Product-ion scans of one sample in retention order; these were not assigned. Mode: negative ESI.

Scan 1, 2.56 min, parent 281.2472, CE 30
70.3099 1, 281.2473 100

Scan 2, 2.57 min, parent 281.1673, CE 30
281.1496 1, 281.2473 100, 281.3051 1, 281.3229 1

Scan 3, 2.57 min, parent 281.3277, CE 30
281.1555 1, 281.1712 1, 281.2472 100, 281.3045 1, 281.3200 1

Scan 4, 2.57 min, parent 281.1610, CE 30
70.3098 100

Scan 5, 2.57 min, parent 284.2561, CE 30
71.0623 1, 71.0669 1, 199.4117 1, 284.2566 100

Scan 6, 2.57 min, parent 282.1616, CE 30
70.5607 100

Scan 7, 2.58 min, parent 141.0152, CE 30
104.5288 100

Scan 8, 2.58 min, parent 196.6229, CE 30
73.5299 86, 74.4517 81, 80.3815 84, 88.1673 84, 111.0790 76, 124.1685 94, 126.1717 99, 132.3850 100, 142.6067 78

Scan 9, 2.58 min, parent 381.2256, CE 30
98.9703 68, 281.2472 100, 282.2507 10, 283.2538 14

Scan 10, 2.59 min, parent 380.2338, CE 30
281.2473 33, 282.2509 100

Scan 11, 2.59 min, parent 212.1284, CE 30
92.0489 31, 136.0421 22, 140.9998 35, 146.0959 46, 148.1115 100, 156.0107 20

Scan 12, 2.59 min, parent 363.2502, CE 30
281.2474 100, 363.2502 19

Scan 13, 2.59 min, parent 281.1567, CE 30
70.3100 100

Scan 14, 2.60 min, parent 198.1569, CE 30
71.9415 52, 118.0647 60, 134.0960 100

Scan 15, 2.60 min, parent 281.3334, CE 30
70.3100 100

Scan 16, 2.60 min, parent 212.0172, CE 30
92.0488 27, 134.0263 6, 136.0419 23, 140.9999 34, 146.0957 49, 148.1115 100, 156.0107 22

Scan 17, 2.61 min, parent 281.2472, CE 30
70.3099 1, 281.2473 100

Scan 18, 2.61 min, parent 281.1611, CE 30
70.3099 100

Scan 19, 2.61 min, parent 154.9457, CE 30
72.9911 1, 154.9457 100

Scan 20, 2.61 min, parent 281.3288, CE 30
70.3098 100

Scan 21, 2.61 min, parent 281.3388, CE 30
281.1565 1, 281.1713 1, 281.2473 100, 281.3043 1, 281.3196 1

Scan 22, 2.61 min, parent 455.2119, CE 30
154.9457 69, 172.9563 100, 281.2477 22

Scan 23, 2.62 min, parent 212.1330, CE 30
92.0489 33, 134.0267 5, 136.0422 27, 140.9998 34, 146.0958 50, 148.1115 100, 156.0106 24

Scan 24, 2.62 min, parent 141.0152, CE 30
112.0203 93, 128.9809 89, 131.3209 100

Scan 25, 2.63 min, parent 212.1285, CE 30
92.0489 32, 134.0265 5, 136.0422 24, 140.9998 34, 146.0959 48, 148.1115 100, 156.0108 21

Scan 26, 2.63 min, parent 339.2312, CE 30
163.1111 100, 174.9910 5, 197.8739 10, 256.9026 11, 281.2478 17, 339.2362 92

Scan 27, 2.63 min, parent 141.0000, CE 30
75.3614 100

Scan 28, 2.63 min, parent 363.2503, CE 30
281.2473 100, 363.2501 18

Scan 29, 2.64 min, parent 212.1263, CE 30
92.0489 30, 134.0267 5, 136.0421 26, 141.0000 33, 146.0958 48, 148.1115 100, 156.0105 20, 212.1229 6

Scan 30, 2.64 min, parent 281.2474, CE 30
70.3099 1, 281.2474 100

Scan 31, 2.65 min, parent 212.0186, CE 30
92.0489 33, 134.0265 7, 136.0421 25, 140.9998 32, 146.0958 51, 148.1115 100, 156.0104 18

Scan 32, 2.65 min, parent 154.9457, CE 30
154.9457 100

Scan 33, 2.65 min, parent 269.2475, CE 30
201.2040 1, 269.2475 100

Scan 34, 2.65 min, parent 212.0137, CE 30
92.0489 28, 136.0422 24, 140.9997 33, 146.0959 49, 148.1115 100, 156.0108 20, 212.0110 7

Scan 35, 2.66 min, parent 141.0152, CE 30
70.4159 86, 88.1194 88, 141.0190 100

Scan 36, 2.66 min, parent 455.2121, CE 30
154.9458 73, 172.9563 100, 281.2475 16

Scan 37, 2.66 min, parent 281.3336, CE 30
70.3099 100

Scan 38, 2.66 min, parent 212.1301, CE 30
92.0490 30, 134.0266 6, 136.0421 28, 140.9996 31, 146.0959 47, 148.1115 100, 156.0109 23

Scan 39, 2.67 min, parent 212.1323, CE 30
92.0489 30, 134.0263 6, 136.0419 22, 140.9998 30, 146.0958 49, 148.1115 100, 156.0110 21

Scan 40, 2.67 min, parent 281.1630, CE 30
281.1572 1, 281.1710 1, 281.2473 100, 281.3043 1, 281.3193 1

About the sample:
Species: Homo sapiens
Acquired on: Thermo Q Exactive Plus Orbitrap
Preparation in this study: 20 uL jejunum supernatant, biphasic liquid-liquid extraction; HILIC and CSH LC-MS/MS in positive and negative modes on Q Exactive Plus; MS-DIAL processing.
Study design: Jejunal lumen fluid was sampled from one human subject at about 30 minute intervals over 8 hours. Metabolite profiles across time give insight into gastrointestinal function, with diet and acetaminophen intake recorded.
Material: jejunum lumen supernatant
Time: time point 17
Method: CSH, negative mode
Run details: factor: Time point 17
Study: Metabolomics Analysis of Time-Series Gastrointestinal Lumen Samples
